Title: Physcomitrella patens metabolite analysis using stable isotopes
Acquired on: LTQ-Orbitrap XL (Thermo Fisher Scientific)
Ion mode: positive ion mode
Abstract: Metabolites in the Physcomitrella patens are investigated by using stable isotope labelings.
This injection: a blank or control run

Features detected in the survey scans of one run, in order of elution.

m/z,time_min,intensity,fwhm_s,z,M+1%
542.332,41.13,4.1e3,29,-,-
441.285,41.13,3.9e3,21,-,-
706.401,41.13,3.2e3,24,-,-
325.201,41.18,8.2e3,711,-,-
406.138,41.18,4.4e3,42,-,-
673.481,41.18,4.2e3,19,-,-
720.416,41.18,3.9e3,32,-,-
271.209,41.22,7.4e3,16,-,-
269.138,41.22,6.2e3,716,-,-
452.249,41.22,5.7e3,73,-,-
562.395,41.22,5.3e3,74,-,-
149.023,41.22,4.0e3,60,-,-
209.154,41.22,3.7e3,52,-,-
581.345,41.22,3.5e3,24,-,-
137.132,41.27,3.7e3,45,-,-
199.169,41.31,7.0e3,19,-,-
243.195,41.31,5.1e3,27,-,-
251.164,41.31,4.6e3,72,-,-
482.154,41.31,4.5e3,34,-,-
167.107,41.31,4.5e3,103,-,-
575.503,41.31,3.9e3,21,-,-
411.274,41.31,3.6e3,16,-,-
492.353,41.31,3.5e3,16,-,-
489.257,41.36,8.3e3,242,-,-
217.180,41.36,7.2e3,11,-,-
464.137,41.36,5.1e3,21,-,-
171.138,41.36,4.4e3,47,-,-
433.299,41.36,4.2e3,19,-,-
371.243,41.36,4.1e3,35,-,-
265.216,41.40,4.4e3,21,-,-
281.123,41.44,6.7e3,457,-,-
241.180,41.44,6.1e3,107,-,-
386.327,41.44,5.6e3,97,-,-
574.395,41.44,4.9e3,43,-,-
596.364,41.44,4.6e3,86,-,-
690.406,41.44,4.3e3,42,-,-
618.421,41.44,4.3e3,27,-,-
454.265,41.44,4.0e3,24,-,-
472.363,41.44,4.0e3,24,-,-
123.117,41.44,3.9e3,21,-,-
301.201,41.44,3.5e3,27,-,-
188.622,41.44,3.4e3,45,-,-
184.112,41.44,3.3e3,29,-,-
172.153,41.49,5.3e3,79,-,-
456.296,41.49,4.3e3,104,-,-
281.051,41.49,3.9e3,16,-,-
201.112,41.49,3.6e3,24,-,-
267.232,41.53,1.1e4,29,-,-
512.273,41.53,5.3e3,125,-,-
859.533,41.53,3.7e3,51,-,-
183.102,41.58,1.1e4,1255,-,-
339.235,41.58,5.5e3,86,-,-
410.238,41.58,5.0e3,43,-,-
330.300,41.58,4.8e3,24,-,-
514.302,41.58,4.6e3,37,-,-
470.311,41.58,4.3e3,19,-,-
432.332,41.62,8.3e3,249,-,-
285.242,41.62,6.6e3,24,-,-
253.143,41.62,6.1e3,969,-,-
456.332,41.62,5.3e3,27,-,-
418.316,41.62,5.2e3,271,-,-
359.206,41.62,5.1e3,274,-,-
391.252,41.62,4.5e3,16,-,-
414.249,41.62,4.4e3,103,-,-
197.081,41.62,4.3e3,21,-,-
564.302,41.62,4.1e3,13,-,-
385.222,41.67,7.2e3,274,-,-
464.249,41.67,4.6e3,32,-,-
622.343,41.67,4.1e3,13,-,-
650.375,41.71,4.9e3,69,-,-
269.248,41.75,4.8e3,61,-,-
172.977,41.75,4.8e3,53,-,-
243.159,41.75,3.9e3,16,-,-
315.180,41.80,5.7e3,690,-,-
267.196,41.80,4.8e3,32,-,-
297.170,41.84,6.8e3,238,-,-
353.233,41.84,5.9e3,294,-,-
442.280,41.84,5.8e3,648,-,-
225.185,41.84,4.9e3,153,-,-
388.306,41.84,4.7e3,111,-,-
355.212,41.84,4.6e3,43,-,-
385.259,41.84,4.4e3,42,-,-
477.289,41.84,4.3e3,29,-,-
149.045,41.84,4.2e3,32,-,-
169.122,41.84,4.0e3,37,-,-
227.164,41.84,4.0e3,29,-,-
489.325,41.84,3.9e3,24,-,-
188.619,41.84,3.8e3,61,-,-
243.123,41.89,6.0e3,879,-,-
315.253,41.89,4.8e3,37,-,-
551.504,41.89,4.4e3,72,-,-
600.374,41.89,3.9e3,29,-,-
402.285,41.93,1.0e4,817,-,-
313.201,41.93,7.9e3,520,-,-
402.321,41.93,6.4e3,293,-,-
370.259,41.93,6.0e3,37,-,-
391.252,41.93,5.6e3,29,-,-
636.359,41.93,5.3e3,32,-,-
594.385,41.93,5.2e3,173,-,-
245.138,41.93,5.1e3,184,-,-
461.275,41.93,4.9e3,107,-,-
122.964,41.93,4.8e3,34,-,-
706.401,41.93,4.7e3,19,-,-
342.227,41.93,4.2e3,16,-,-
472.363,41.93,4.2e3,13,-,-
546.291,41.93,4.2e3,11,-,-
188.614,41.93,4.1e3,43,-,-
188.625,41.93,4.0e3,95,-,-
102.034,41.97,5.2e3,16,-,-
417.248,41.97,4.7e3,37,-,-
401.217,41.97,3.6e3,35,-,-
673.480,42.02,4.7e3,69,-,-
237.185,42.02,3.8e3,40,-,-
163.991,42.06,4.6e3,56,-,-
514.374,42.06,3.9e3,29,-,-
472.250,42.11,9.7e3,311,-,-
324.202,42.11,8.4e3,87,-,-
404.319,42.11,8.3e3,264,-,-
836.537,42.11,7.3e3,354,-,-
630.204,42.11,6.8e3,80,-,-
448.327,42.11,6.3e3,471,-,-
188.633,42.11,5.1e3,124,-,-
616.369,42.11,4.9e3,13,-,-
542.369,42.11,4.6e3,29,-,-
322.186,42.11,4.5e3,29,-,-
183.138,42.11,4.4e3,59,-,-
290.160,42.11,4.4e3,40,-,-
224.067,42.11,4.3e3,37,-,-
287.149,42.11,4.3e3,29,-,-
199.097,42.11,4.2e3,24,-,-
188.634,42.11,4.2e3,32,-,-
560.307,42.11,4.2e3,21,-,-
188.630,42.11,4.2e3,162,-,-
401.253,42.11,3.7e3,59,-,-
353.341,42.15,7.3e3,170,-,-
287.162,42.15,5.9e3,19,-,-
452.285,42.15,4.5e3,149,-,-
546.400,42.15,4.4e3,51,-,-
676.427,42.15,4.4e3,75,-,-
299.149,42.15,3.9e3,32,-,-
265.216,42.20,5.0e3,51,-,-
201.112,42.20,4.5e3,35,-,-
507.336,42.20,4.4e3,40,-,-
718.437,42.20,4.2e3,16,-,-
344.280,42.24,5.7e3,136,-,-
171.138,42.24,4.3e3,16,-,-
359.206,42.24,4.2e3,19,-,-
456.332,42.24,4.2e3,35,-,-
674.411,42.24,3.8e3,27,-,-
650.411,42.29,4.8e3,37,-,-
300.181,42.29,4.2e3,51,-,-
520.275,42.29,3.6e3,24,-,-
115.075,42.29,3.5e3,21,-,-
217.180,42.33,1.1e4,13,-,-
199.169,42.33,1.0e4,21,-,-
299.185,42.33,5.7e3,53,-,-
528.353,42.33,5.7e3,122,-,-
376.197,42.33,5.0e3,134,-,-
188.625,42.33,3.7e3,51,-,-
622.416,42.33,3.4e3,21,-,-
658.222,42.38,1.1e4,107,-,-
346.295,42.38,9.8e3,24,-,-
318.264,42.38,9.2e3,24,-,-
293.211,42.38,7.5e3,639,-,-
403.233,42.38,7.1e3,294,-,-
399.238,42.38,7.0e3,295,-,-
179.107,42.38,6.9e3,498,-,-
618.348,42.38,6.0e3,169,-,-
375.257,42.38,5.8e3,40,-,-
255.123,42.38,5.7e3,16,-,-
520.138,42.38,5.3e3,90,-,-
546.291,42.38,5.2e3,24,-,-
514.301,42.38,4.4e3,27,-,-
496.312,42.38,4.0e3,19,-,-
154.159,42.42,5.0e3,72,-,-
149.023,42.42,4.0e3,43,-,-
146.980,42.42,3.9e3,45,-,-
642.210,42.60,1.3e4,104,1,39
418.316,42.60,5.3e3,45,-,-
284.267,42.60,3.9e3,19,-,-
586.359,42.60,3.9e3,24,-,-
662.375,42.60,3.7e3,13,-,-
199.133,42.60,3.4e3,16,-,-
345.191,42.64,7.4e3,234,-,-
538.149,42.64,5.3e3,64,-,-
113.060,42.64,5.1e3,80,-,-
359.207,42.64,4.8e3,45,-,-
299.079,42.69,1.1e4,21,-,-
463.171,42.69,7.9e3,51,-,-
281.051,42.69,6.8e3,19,-,-
255.232,42.69,5.7e3,181,-,-
224.067,42.69,5.4e3,35,-,-
241.074,42.73,1.2e4,117,-,-
225.061,42.73,1.2e4,16,-,-
327.217,42.73,8.4e3,390,-,-
519.317,42.73,5.0e3,43,-,-
404.301,42.73,5.0e3,62,-,-
546.400,42.73,4.6e3,16,-,-
329.269,42.73,4.6e3,16,-,-
636.359,42.73,4.5e3,19,-,-
